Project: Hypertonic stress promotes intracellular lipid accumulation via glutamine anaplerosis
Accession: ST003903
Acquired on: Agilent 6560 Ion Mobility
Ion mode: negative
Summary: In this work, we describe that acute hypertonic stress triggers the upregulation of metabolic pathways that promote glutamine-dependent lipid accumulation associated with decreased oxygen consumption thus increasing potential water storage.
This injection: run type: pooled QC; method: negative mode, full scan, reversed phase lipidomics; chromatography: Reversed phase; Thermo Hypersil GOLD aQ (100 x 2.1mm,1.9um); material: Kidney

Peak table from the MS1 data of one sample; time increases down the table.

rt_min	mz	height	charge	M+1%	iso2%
7.54	259.118	8.7e3	-	-	-
7.54	489.023	8.7e3	-	-	-
7.54	417.212	8.1e3	-	-	-
7.54	445.206	8.1e3	-	-	-
7.54	907.056	8.0e3	-	-	-
7.54	841.054	7.9e3	-	-	-
7.54	273.098	7.9e3	-	-	-
7.56	173.045	1.6e4	-	-	-
7.56	367.010	1.0e4	-	-	-
7.56	435.014	1.0e4	-	-	-
7.56	285.001	1.0e4	-	-	-
7.56	451.015	1.0e4	-	-	-
7.56	371.011	1.0e4	-	-	-
7.56	129.976	9.5e3	-	-	-
7.56	571.028	9.1e3	-	-	-
7.56	617.031	8.9e3	-	-	-
7.56	459.018	8.7e3	-	-	-
7.56	293.177	8.5e3	-	-	-
7.56	847.052	8.0e3	-	-	-
7.57	423.384	2.2e4	1	27	-
7.57	349.008	1.0e4	-	-	-
7.57	669.457	9.9e3	-	-	-
7.57	755.043	9.4e3	-	-	-
7.57	443.018	8.8e3	-	-	-
7.57	491.020	8.7e3	-	-	-
7.57	635.032	8.6e3	-	-	-
7.57	343.009	8.4e3	-	-	-
7.57	523.023	8.2e3	-	-	-
7.57	303.006	8.0e3	-	-	-
7.59	146.966	1.5e4	-	-	-
7.59	333.010	1.0e4	-	-	-
7.59	413.013	9.6e3	-	-	-
7.59	403.012	9.1e3	-	-	-
7.59	425.014	8.5e3	-	-	-
7.59	743.042	8.0e3	-	-	-
7.61	369.006	1.1e4	-	-	-
7.61	629.032	9.8e3	-	-	-
7.61	244.998	9.2e3	-	-	-
7.61	441.014	9.2e3	-	-	-
7.62	319.264	1.6e4	-	-	-
